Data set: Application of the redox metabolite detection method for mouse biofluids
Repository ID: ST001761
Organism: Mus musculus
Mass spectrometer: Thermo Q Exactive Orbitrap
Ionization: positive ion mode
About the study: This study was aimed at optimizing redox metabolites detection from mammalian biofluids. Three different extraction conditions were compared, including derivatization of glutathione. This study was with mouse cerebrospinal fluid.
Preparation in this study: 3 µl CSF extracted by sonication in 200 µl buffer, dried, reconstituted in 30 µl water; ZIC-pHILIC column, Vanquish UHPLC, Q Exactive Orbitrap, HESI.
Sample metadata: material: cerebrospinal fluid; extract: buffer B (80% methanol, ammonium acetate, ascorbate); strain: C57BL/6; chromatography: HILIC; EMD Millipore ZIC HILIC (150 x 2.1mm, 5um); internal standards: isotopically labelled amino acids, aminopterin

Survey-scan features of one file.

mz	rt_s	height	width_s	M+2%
158.118	91	2.5e4	18	-
156.150	91	2.4e4	23	-
483.408	91	2.4e4	14	-
384.310	91	2.4e4	14	-
324.237	91	2.0e4	18	-
284.294	91	1.9e4	20	-
75.103	93	3.8e4	51	-
150.027	93	3.6e4	95	-
124.039	93	2.7e4	44	-
76.103	93	2.6e4	29	-
74.114	94	4.9e4	15	-
115.964	94	2.0e4	12	-
308.279	96	4.5e4	112	-
103.956	96	2.3e4	15	-
300.201	96	2.1e4	12	-
285.200	97	4.0e4	89	-
111.117	97	3.3e4	15	-
240.142	97	3.0e4	94	-
122.096	97	2.9e4	20	-
138.091	97	2.5e4	42	-
304.899	97	2.2e4	26	-
164.067	99	4.1e4	66	-
131.107	99	3.0e4	53	-
926.813	99	2.9e4	15	-
278.268	99	2.6e4	36	-
279.180	99	2.6e4	30	-
404.235	99	2.4e4	18	-
74.102	102	3.8e4	47	-
193.002	102	2.5e4	9	-
191.128	102	2.3e4	26	-
180.110	103	2.8e4	14	-
141.051	105	2.9e4	23	-
405.300	105	2.4e4	26	-
79.021	105	2.2e4	11	-
205.137	106	2.6e4	26	-
198.112	106	2.3e4	12	-
293.174	106	2.3e4	14	-
702.212	108	7.8e4	8	48
445.119	108	3.2e4	24	-
211.200	108	2.6e4	14	-
